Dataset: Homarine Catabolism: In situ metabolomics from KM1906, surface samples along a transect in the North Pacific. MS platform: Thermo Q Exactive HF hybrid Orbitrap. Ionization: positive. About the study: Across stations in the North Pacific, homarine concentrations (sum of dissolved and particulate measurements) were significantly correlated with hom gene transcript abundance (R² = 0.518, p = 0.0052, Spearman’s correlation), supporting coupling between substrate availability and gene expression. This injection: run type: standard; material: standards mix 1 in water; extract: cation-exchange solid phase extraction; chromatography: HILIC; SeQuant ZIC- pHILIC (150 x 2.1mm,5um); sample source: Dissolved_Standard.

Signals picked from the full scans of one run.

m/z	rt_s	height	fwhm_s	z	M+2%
106.050	482	8.1e4	26	-	-
403.113	482	6.6e4	31	-	-
284.295	482	1.8e4	14	-	-
265.177	483	7.1e4	53	-	-
139.052	483	4.8e4	20	-	-
361.060	483	4.1e4	25	-	-
162.014	483	2.2e4	23	-	-
179.064	483	1.8e4	20	-	-
297.989	484	3.3e4	22	-	-
193.028	484	2.3e4	29	-	-
141.984	485	1.7e4	13	-	-
84.058	486	3.0e4	24	-	-
140.062	486	2.8e4	19	-	-
98.097	488	8.6e4	49	-	-
232.017	488	3.8e4	19	-	-
214.006	488	3.6e4	31	-	-
183.996	488	2.4e4	18	-	-
469.938	489	2.0e4	12	-	-
68.050	489	1.9e4	52	-	-
117.111	489	1.8e4	13	-	-
120.056	489	2.4e4	29	-	-
96.056	490	2.6e4	25	-	-
126.075	490	1.9e4	24	-	-
105.069	490	1.8e4	15	-	-
175.072	491	1.7e4	9	-	-
140.126	492	3.6e4	80	-	-
158.986	492	1.8e4	15	-	-
235.101	493	3.3e4	22	-	-
474.894	493	3.3e4	43	-	-
144.066	493	2.6e4	23	-	-
318.028	493	2.6e4	54	-	-
279.903	493	2.2e4	18	-	-
378.863	493	2.2e4	18	-	-
159.158	493	2.0e4	8	-	-
186.197	493	2.0e4	31	-	-
338.870	493	1.9e4	22	-	-
166.050	494	3.7e4	68	-	-
200.968	494	2.2e4	33	-	-
149.117	494	2.2e4	25	-	-
288.105	494	2.1e4	14	-	-
160.023	494	1.9e4	6	-	-
129.066	494	1.9e4	17	-	-
140.082	494	1.9e4	9	-	-
107.967	495	4.1e4	55	-	-
158.081	495	1.8e4	8	-	-
322.910	496	3.0e4	29	-	-
178.123	496	2.3e4	38	-	-
680.481	496	1.9e4	26	-	-
340.268	497	4.2e4	71	-	-
340.349	497	2.0e4	16	-	-
102.067	497	1.7e4	15	-	-
88.022	497	1.6e4	24	-	-
126.055	498	2.1e4	18	-	-
708.513	498	2.0e4	11	-	-
438.380	498	1.9e4	15	-	-
230.917	499	3.3e4	31	-	-
98.061	499	2.2e4	15	-	-
244.112	500	1.0e5	18	-	-
189.087	500	6.5e4	20	-	-
105.078	500	4.5e4	6	-	-
162.022	500	3.2e4	30	-	-
107.071	500	2.8e4	54	-	-
129.102	500	1.9e4	21	-	-
122.097	501	3.0e4	70	-	-
240.919	501	2.7e4	54	-	-
314.147	501	2.1e4	36	-	-
96.958	501	2.1e4	7	-	-
80.948	502	1.7e4	21	-	-
148.035	503	1.1e5	18	-	-
97.017	503	4.8e4	15	-	-
316.189	503	3.2e4	43	-	-
248.164	503	2.5e4	79	-	-
106.972	503	2.2e4	7	-	-
186.186	503	2.1e4	37	-	-
152.057	503	2.0e4	8	-	-
422.869	503	1.9e4	4	-	-
402.885	503	1.9e4	16	-	-
130.134	503	1.7e4	7	-	-
140.959	504	5.1e4	40	-	-
78.956	504	3.8e4	46	-	-
238.023	504	2.6e4	22	-	-
202.922	504	2.3e4	27	-	-
140.144	504	2.2e4	41	-	-
99.092	504	2.0e4	13	-	-
234.134	504	1.8e4	28	-	-
103.796	504	5.7e4	18	-	-
85.040	504	2.8e4	15	-	-
148.112	504	2.0e4	24	-	-
106.053	504	2.0e4	9	-	-
104.346	504	1.8e4	11	-	-
144.928	505	6.8e4	42	-	-
188.027	505	5.8e4	18	-	-
357.099	505	2.9e4	33	-	-
244.995	505	2.3e4	10	-	-
378.863	505	2.2e4	10	-	-
141.051	505	1.8e4	10	-	-
168.946	506	5.8e4	35	-	-
256.059	506	3.9e4	46	-	-
104.127	506	3.7e4	6	-	-
214.984	506	2.5e4	37	-	-
